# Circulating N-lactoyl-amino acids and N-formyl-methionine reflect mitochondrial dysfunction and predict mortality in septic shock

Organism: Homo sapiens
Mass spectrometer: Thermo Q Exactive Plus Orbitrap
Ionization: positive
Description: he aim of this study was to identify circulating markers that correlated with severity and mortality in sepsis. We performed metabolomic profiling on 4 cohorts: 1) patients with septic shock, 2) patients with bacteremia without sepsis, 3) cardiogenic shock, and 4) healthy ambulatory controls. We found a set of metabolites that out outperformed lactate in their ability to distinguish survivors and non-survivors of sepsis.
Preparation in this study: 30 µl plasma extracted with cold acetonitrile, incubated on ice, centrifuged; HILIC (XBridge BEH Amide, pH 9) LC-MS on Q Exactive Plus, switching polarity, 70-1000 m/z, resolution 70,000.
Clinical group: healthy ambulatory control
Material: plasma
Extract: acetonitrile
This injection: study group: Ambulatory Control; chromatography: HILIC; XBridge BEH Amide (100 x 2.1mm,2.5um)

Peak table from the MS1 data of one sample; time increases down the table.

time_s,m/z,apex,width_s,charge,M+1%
190,248.142,7.2e5,11,-,-
190,80.948,7.2e5,11,-,-
190,176.071,5.3e5,9,-,-
190,144.081,4.0e5,6,-,-
190,257.113,3.8e5,7,-,-
190,267.059,3.3e5,5,-,-
190,274.201,2.8e5,12,-,-
190,130.065,2.6e5,9,-,-
190,82.945,2.6e5,11,-,-
190,426.321,2.2e5,24,1,19
190,96.922,2.0e5,8,-,-
190,170.060,2.0e5,10,-,-
190,190.050,1.6e5,26,-,-
190,233.128,1.5e5,9,-,-
190,143.073,1.4e5,11,-,-
190,256.821,1.2e5,7,-,-
190,243.134,7.0e4,7,-,-
190,289.040,6.7e4,7,-,-
190,161.071,6.7e4,5,-,-
190,220.108,6.1e4,22,-,-
190,160.076,5.7e4,8,-,-
190,195.099,5.4e4,5,-,-
191,81.034,1.0e5,8,-,-
191,478.197,1.0e5,16,-,-
191,96.008,9.7e4,8,-,-
191,95.024,5.2e4,7,-,-
191,290.269,4.3e4,5,-,-
193,193.163,3.0e5,6,-,-
193,370.172,2.9e5,8,-,-
193,256.300,1.9e5,86,-,-
193,98.919,1.1e5,9,-,-
193,196.865,9.1e4,8,-,-
193,98.071,8.1e4,17,-,-
194,332.243,8.5e5,12,1,18
194,249.107,7.8e5,7,-,-
194,114.083,5.4e5,6,-,-
194,114.049,5.4e5,8,-,-
194,152.022,2.9e5,11,-,-
194,226.082,2.6e5,12,-,-
194,86.096,2.6e5,5,-,-
194,227.239,1.4e5,6,-,-
194,603.265,7.9e4,8,-,-
194,490.207,6.7e4,33,-,-
195,114.080,9.0e5,11,-,-
195,100.076,7.2e5,12,1,10
195,114.733,6.1e5,8,-,-
195,113.406,5.9e5,8,-,-
195,339.141,4.1e5,8,-,-
195,450.202,5.1e4,10,-,-
196,172.119,1.0e6,9,-,-
196,371.167,3.4e5,8,-,-
196,99.043,1.8e5,12,-,-
196,258.108,1.7e5,9,-,-
196,86.070,7.3e4,12,-,-
197,113.404,5.1e5,11,-,-
197,124.087,4.0e5,61,-,-
197,112.050,3.2e5,12,-,-
197,170.092,2.0e5,10,-,-
197,279.132,1.4e5,8,-,-
197,302.196,1.3e5,13,-,-
197,71.048,1.1e5,9,-,-
198,86.071,3.0e5,12,-,-
198,155.093,1.6e5,12,-,-
198,330.227,1.1e5,14,-,-
198,79.228,8.5e4,9,-,-
200,114.735,3.2e5,13,-,-
200,284.186,2.3e5,14,-,-
200,72.044,7.8e4,13,-,-
200,79.450,7.5e4,8,-,-
201,79.006,7.3e4,9,-,-
203,115.050,6.5e5,5,-,-
203,96.044,1.7e5,10,-,-
203,180.088,7.2e4,10,-,-
203,243.128,5.8e4,11,-,-
203,82.053,3.3e4,39,-,-
204,181.086,4.3e5,9,1,11
204,312.130,2.6e5,9,1,25
204,111.055,2.0e5,53,-,-
204,272.186,1.6e5,10,-,-
204,167.045,7.2e4,6,-,-
204,133.050,6.4e4,8,-,-
204,79.672,5.4e4,6,-,-
204,256.821,5.0e4,15,-,-
204,102.066,4.2e4,9,-,-
204,239.091,4.2e4,14,-,-
204,87.055,3.9e4,43,-,-
204,254.824,3.5e4,14,-,-
206,247.093,8.6e5,9,1,11
206,223.097,5.8e5,10,1,14
206,142.086,1.8e5,10,-,-
206,210.134,1.3e5,10,-,-
206,152.107,1.1e5,10,-,-
206,229.082,9.7e4,10,-,-
206,585.271,7.5e4,6,1,37
206,156.077,5.5e4,8,-,-
206,241.107,4.6e4,8,-,-
206,97.028,3.8e4,8,-,-
207,181.061,1.9e5,10,-,-
207,196.097,1.7e5,9,-,-
207,257.150,1.1e5,9,-,-
207,292.155,1.0e5,9,-,-
207,296.149,7.8e4,10,-,-
207,83.086,6.1e4,5,-,-
207,248.128,5.1e4,6,-,-
207,211.071,4.8e4,9,-,-
207,88.112,4.0e4,24,-,-
207,175.087,3.7e4,6,-,-
207,152.057,3.6e4,6,-,-
208,271.093,7.7e5,9,1,12
208,125.164,4.9e5,5,-,-
208,156.138,2.1e5,8,-,-
208,139.050,1.4e5,11,-,-
208,179.147,1.3e5,5,-,-
208,120.011,1.1e5,29,-,-
208,159.051,9.9e4,8,-,-
208,254.118,9.0e4,10,-,-
208,190.086,5.0e4,9,-,-
208,115.039,4.8e4,9,-,-
209,130.159,6.2e4,72,-,-
209,259.092,5.4e4,8,-,-
209,150.091,4.8e4,6,-,-
209,165.076,4.5e4,10,-,-
209,87.092,4.3e4,10,-,-
209,240.072,4.2e4,14,-,-
209,318.228,3.5e4,9,-,-
211,192.102,8.5e4,6,-,-
211,665.245,6.3e4,5,-,-
211,113.107,4.1e4,30,-,-
212,603.293,1.4e5,6,-,-
212,621.303,9.3e4,6,-,-
212,200.092,7.4e4,11,-,-
212,79.672,7.4e4,8,-,-
212,377.146,5.7e4,8,-,-
212,200.128,4.6e4,14,-,-
212,196.133,3.4e4,8,-,-
213,163.042,4.0e5,9,-,-
213,126.066,2.8e5,6,-,-
213,258.170,1.5e5,17,1,18
213,206.081,9.2e4,14,-,-
213,151.116,8.5e4,6,-,-
213,133.032,7.9e4,10,-,-
213,78.784,7.7e4,16,-,-
213,178.123,6.5e4,8,-,-
213,311.548,6.3e4,21,-,-
213,416.316,4.8e4,8,-,-
213,207.049,4.6e4,8,-,-
213,196.046,4.3e4,8,-,-
213,285.027,3.9e4,8,-,-
213,346.038,3.6e4,21,-,-
215,160.133,1.9e5,16,-,-
215,158.118,1.7e5,9,-,-
215,298.115,1.6e5,9,-,-
215,154.072,1.3e5,9,-,-
215,579.293,4.3e4,6,-,-
216,112.051,5.6e5,9,1,5
216,185.067,9.6e4,11,-,-
216,133.043,7.7e4,6,-,-
216,197.129,6.4e4,10,-,-
216,182.067,5.8e4,8,-,-
216,167.056,5.5e4,11,-,-
216,549.064,4.8e4,18,-,-
216,227.175,4.1e4,8,-,-
217,192.106,6.6e4,8,-,-
217,476.192,6.4e4,5,-,-
217,192.069,4.3e4,15,-,-
218,91.054,2.3e5,14,-,-
218,160.076,1.9e5,5,-,-
218,509.335,1.5e5,5,-,-
218,245.150,1.2e5,6,-,-
218,111.044,6.1e4,17,-,-
218,83.049,4.7e4,21,-,-
220,464.192,3.1e5,6,1,23
220,219.077,2.8e5,6,-,-
220,344.041,2.7e5,20,-,-
220,432.311,2.4e5,5,-,-
220,478.197,1.9e5,14,1,33
220,414.300,1.6e5,6,-,-
220,147.065,1.1e5,14,-,-
220,283.008,1.1e5,9,-,-
220,285.006,1.0e5,9,-,-
220,79.672,9.4e4,7,-,-
220,481.218,9.3e4,5,-,-
220,234.041,6.9e4,23,-,-
220,129.055,6.1e4,16,-,-
220,269.113,3.5e4,5,-,-
221,177.044,9.3e5,20,-,-
221,157.072,4.1e5,10,1,6
221,100.051,3.8e5,10,-,-
221,181.038,2.9e5,21,-,-
221,148.043,2.5e5,7,-,-
221,190.098,2.0e5,6,-,-
221,874.074,1.2e5,26,1,75
221,230.047,1.1e5,23,-,-
221,723.052,9.0e4,21,-,-
221,88.064,7.4e4,24,-,-
221,871.078,6.8e4,16,-,-
221,93.065,6.0e4,20,-,-
221,155.070,5.8e4,35,-,-
221,443.057,5.2e4,7,-,-
221,173.071,4.4e4,7,-,-
